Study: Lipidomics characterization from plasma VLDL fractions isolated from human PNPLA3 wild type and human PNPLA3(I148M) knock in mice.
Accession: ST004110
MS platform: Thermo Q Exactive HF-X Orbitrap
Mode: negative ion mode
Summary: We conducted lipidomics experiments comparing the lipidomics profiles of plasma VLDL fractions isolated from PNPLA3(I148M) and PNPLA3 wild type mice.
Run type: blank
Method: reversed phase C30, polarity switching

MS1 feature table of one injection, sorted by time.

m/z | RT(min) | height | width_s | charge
247.983 | 0.04 | 1.5e5 | 5 | -
248.945 | 0.10 | 1.4e5 | 24 | -
248.827 | 0.15 | 6.1e4 | 7 | -
514.894 | 0.16 | 4.5e4 | 6 | -
230.041 | 0.24 | 3.7e4 | 7 | -
248.949 | 0.27 | 1.5e5 | 17 | -
249.120 | 0.27 | 4.4e4 | 6 | -
248.928 | 0.27 | 4.1e4 | 7 | -
224.933 | 0.29 | 6.8e4 | 11 | -
229.998 | 0.29 | 4.7e4 | 11 | -
244.055 | 0.29 | 4.0e4 | 6 | -
343.995 | 0.30 | 3.9e4 | 11 | -
248.937 | 0.32 | 9.6e4 | 11 | -
440.889 | 0.32 | 5.3e4 | 13 | -
239.067 | 0.32 | 3.6e4 | 15 | -
265.072 | 0.33 | 5.2e4 | 16 | -
253.082 | 0.33 | 4.3e4 | 13 | -
227.907 | 0.33 | 4.1e4 | 21 | -
452.923 | 0.33 | 3.3e4 | 16 | -
582.880 | 0.33 | 3.2e4 | 6 | -
514.922 | 0.36 | 4.8e4 | 9 | -
250.159 | 0.38 | 5.8e4 | 47 | -
288.936 | 0.38 | 4.0e4 | 6 | -
249.964 | 0.39 | 5.2e4 | 15 | -
353.955 | 0.39 | 4.7e4 | 4 | -
249.014 | 0.39 | 4.7e4 | 6 | -
550.945 | 0.39 | 4.1e4 | 26 | -
294.954 | 0.42 | 4.7e4 | 15 | -
362.942 | 0.42 | 4.0e4 | 6 | -
582.909 | 0.42 | 3.4e4 | 9 | -
244.055 | 0.44 | 3.7e4 | 11 | -
212.965 | 0.45 | 6.0e4 | 66 | -
249.118 | 0.45 | 5.8e4 | 51 | -
201.099 | 0.45 | 4.1e4 | 8 | -
272.051 | 0.45 | 3.9e4 | 11 | -
212.979 | 0.45 | 3.5e4 | 10 | -
233.154 | 0.45 | 3.3e4 | 6 | -
393.943 | 0.47 | 4.7e4 | 9 | -
415.925 | 0.47 | 3.5e4 | 7 | -
618.868 | 0.51 | 5.8e4 | 8 | -
229.008 | 0.54 | 6.8e4 | 42 | -
452.923 | 0.54 | 3.6e4 | 10 | -
248.826 | 0.56 | 6.1e4 | 8 | -
334.027 | 0.56 | 5.5e4 | 22 | -
249.964 | 0.56 | 4.9e4 | 9 | -
316.961 | 0.56 | 4.6e4 | 17 | -
248.730 | 0.57 | 6.2e4 | 18 | -
265.072 | 0.57 | 5.8e4 | 34 | -
200.919 | 0.57 | 4.6e4 | 14 | -
312.919 | 0.57 | 3.7e4 | 12 | -
335.891 | 0.59 | 5.6e4 | 31 | -
243.061 | 0.59 | 4.0e4 | 16 | -
508.893 | 0.59 | 3.4e4 | 6 | -
552.943 | 0.60 | 3.5e4 | 16 | -
248.949 | 0.63 | 1.6e5 | 13 | -
281.084 | 0.63 | 5.6e4 | 9 | -
312.043 | 0.63 | 5.6e4 | 93 | -
486.952 | 0.65 | 4.1e4 | 29 | -
212.979 | 0.66 | 4.1e4 | 7 | -
301.526 | 0.68 | 3.9e4 | 9 | -
514.894 | 0.70 | 4.1e4 | 15 | -
294.954 | 0.70 | 3.8e4 | 6 | -
346.997 | 0.70 | 3.8e4 | 6 | -
239.903 | 0.71 | 6.4e4 | 11 | -
224.925 | 0.74 | 7.4e4 | 4 | -
248.730 | 0.76 | 6.5e4 | 28 | -
562.874 | 0.77 | 1.6e5 | 16 | -
232.932 | 0.77 | 1.3e5 | 4 | -
347.876 | 0.77 | 7.0e4 | 27 | -
227.906 | 0.77 | 7.0e4 | 10 | -
222.898 | 0.77 | 6.4e4 | 20 | -
508.894 | 0.77 | 5.9e4 | 6 | -
248.826 | 0.77 | 5.8e4 | 13 | -
213.056 | 0.77 | 5.2e4 | 4 | -
299.919 | 0.77 | 5.1e4 | 8 | -
456.898 | 0.77 | 4.9e4 | 37 | -
225.908 | 0.79 | 1.2e5 | 5 | -
224.803 | 0.79 | 4.9e4 | 14 | -
494.852 | 0.79 | 3.2e4 | 8 | -
223.798 | 0.80 | 3.7e4 | 13 | -
249.010 | 0.82 | 8.3e4 | 6 | -
490.859 | 0.82 | 3.4e4 | 11 | -
224.895 | 0.82 | 3.0e4 | 14 | -
200.919 | 0.83 | 4.0e4 | 13 | -
239.903 | 0.89 | 4.6e4 | 7 | -
236.929 | 0.91 | 1.6e5 | 20 | -
352.854 | 0.91 | 1.6e5 | 6 | -
209.927 | 0.91 | 1.6e5 | 6 | -
205.839 | 0.91 | 1.1e5 | 7 | -
207.836 | 0.91 | 9.0e4 | 8 | -
247.983 | 0.91 | 7.7e4 | 9 | -
335.891 | 0.94 | 4.4e4 | 8 | -
248.830 | 0.95 | 7.0e4 | 62 | -
348.858 | 0.95 | 5.4e4 | 7 | -
523.102 | 0.97 | 1.1e5 | 5 | -
247.796 | 0.97 | 4.3e4 | 15 | -
334.026 | 0.97 | 3.7e4 | 14 | -
480.961 | 0.98 | 5.9e4 | 13 | -
212.988 | 1.00 | 8.2e4 | 5 | -
466.944 | 1.00 | 7.8e4 | 11 | -
467.948 | 1.00 | 6.3e4 | 7 | -
249.964 | 1.00 | 4.7e4 | 17 | -
582.909 | 1.00 | 4.6e4 | 23 | -
316.948 | 1.01 | 1.1e5 | 16 | -
588.900 | 1.01 | 1.1e5 | 18 | -
212.911 | 1.01 | 1.0e5 | 6 | -
521.890 | 1.01 | 7.1e4 | 7 | -
535.906 | 1.01 | 7.1e4 | 4 | -
533.908 | 1.01 | 6.9e4 | 7 | -
519.893 | 1.01 | 6.6e4 | 5 | -
537.903 | 1.01 | 5.0e4 | 6 | -
542.854 | 1.01 | 4.4e4 | 13 | -
569.868 | 1.01 | 4.4e4 | 6 | -
520.912 | 1.03 | 1.4e5 | 12 | -
452.923 | 1.03 | 8.6e4 | 8 | -
552.942 | 1.03 | 5.8e4 | 32 | -
534.931 | 1.03 | 5.6e4 | 20 | -
250.159 | 1.03 | 4.7e4 | 15 | -
490.859 | 1.03 | 4.6e4 | 17 | -
523.888 | 1.03 | 3.8e4 | 6 | -
312.919 | 1.03 | 3.4e4 | 4 | -
456.898 | 1.04 | 6.5e4 | 7 | -
353.955 | 1.04 | 6.0e4 | 13 | -
492.856 | 1.04 | 5.3e4 | 16 | -
522.911 | 1.04 | 4.1e4 | 7 | -
610.844 | 1.04 | 4.1e4 | 7 | -
844.948 | 1.04 | 4.0e4 | 14 | -
460.892 | 1.04 | 3.6e4 | 8 | -
248.945 | 1.06 | 1.6e5 | 9 | -
514.921 | 1.06 | 6.3e4 | 17 | -
472.911 | 1.06 | 4.3e4 | 14 | -
644.961 | 1.06 | 3.9e4 | 20 | -
568.893 | 1.07 | 6.6e4 | 52 | -
508.893 | 1.07 | 4.9e4 | 11 | -
316.961 | 1.07 | 3.9e4 | 31 | -
474.932 | 1.07 | 3.1e4 | 8 | -
244.908 | 1.09 | 1.4e5 | 6 | -
246.906 | 1.09 | 1.1e5 | 12 | -
316.096 | 1.09 | 3.3e4 | 6 | -
550.945 | 1.10 | 6.4e4 | 29 | -
654.826 | 1.10 | 5.5e4 | 23 | -
272.051 | 1.10 | 4.3e4 | 11 | -
204.956 | 1.10 | 3.9e4 | 7 | -
458.895 | 1.12 | 6.0e4 | 38 | -
500.906 | 1.13 | 8.7e4 | 23 | -
289.088 | 1.13 | 5.9e4 | 5 | -
331.973 | 1.15 | 9.3e4 | 16 | -
362.941 | 1.15 | 5.9e4 | 25 | -
616.870 | 1.15 | 5.2e4 | 6 | -
576.883 | 1.15 | 3.2e4 | 8 | -
281.084 | 1.16 | 6.7e4 | 51 | -
294.954 | 1.16 | 5.2e4 | 31 | -
228.160 | 1.16 | 4.8e4 | 6 | -
207.976 | 1.16 | 3.7e4 | 5 | -
212.979 | 1.18 | 4.5e4 | 24 | -
244.055 | 1.18 | 4.2e4 | 17 | -
602.854 | 1.18 | 4.0e4 | 8 | -
258.135 | 1.21 | 4.5e4 | 5 | -
237.931 | 1.21 | 4.1e4 | 9 | -
295.064 | 1.21 | 4.0e4 | 8 | -
394.891 | 1.21 | 4.0e4 | 7 | -
249.964 | 1.22 | 6.8e4 | 25 | -
200.919 | 1.22 | 4.1e4 | 36 | -
230.042 | 1.24 | 4.1e4 | 13 | -
522.911 | 1.24 | 3.7e4 | 10 | -
213.055 | 1.25 | 1.0e5 | 10 | -
261.134 | 1.25 | 4.6e4 | 4 | -
534.866 | 1.25 | 2.7e4 | 12 | -
346.997 | 1.27 | 7.4e4 | 28 | -
295.155 | 1.28 | 6.4e4 | 16 | -
227.906 | 1.28 | 4.4e4 | 10 | -
322.971 | 1.30 | 6.5e4 | 4 | -
201.113 | 1.33 | 1.4e5 | 8 | -
224.923 | 1.33 | 1.2e5 | 58 | -
335.892 | 1.33 | 5.2e4 | 7 | -
301.525 | 1.33 | 3.5e4 | 10 | -
452.923 | 1.33 | 3.4e4 | 4 | -
238.008 | 1.36 | 1.4e5 | 206 | -
309.171 | 1.36 | 1.4e5 | 11 | -
236.105 | 1.36 | 8.3e4 | 14 | -
514.893 | 1.36 | 6.8e4 | 34 | -
440.889 | 1.36 | 3.8e4 | 9 | -
333.077 | 1.37 | 1.0e5 | 10 | -
247.105 | 1.37 | 6.2e4 | 25 | -
304.914 | 1.39 | 7.2e4 | 25 | -
221.154 | 1.39 | 5.6e4 | 12 | -
394.891 | 1.39 | 4.1e4 | 14 | -
230.042 | 1.39 | 4.0e4 | 11 | -
480.960 | 1.39 | 3.1e4 | 8 | -
248.945 | 1.40 | 1.6e5 | 14 | -
215.051 | 1.40 | 8.7e4 | 6 | -
249.119 | 1.42 | 5.2e4 | 22 | -
610.843 | 1.42 | 4.2e4 | 9 | -
288.936 | 1.43 | 4.7e4 | 8 | -
317.082 | 1.45 | 8.7e4 | 10 | -
248.730 | 1.45 | 4.9e4 | 6 | -
239.067 | 1.45 | 4.3e4 | 6 | -
455.114 | 1.48 | 5.2e4 | 7 | -
372.901 | 1.48 | 4.1e4 | 18 | -
282.098 | 1.49 | 9.5e4 | 8 | -
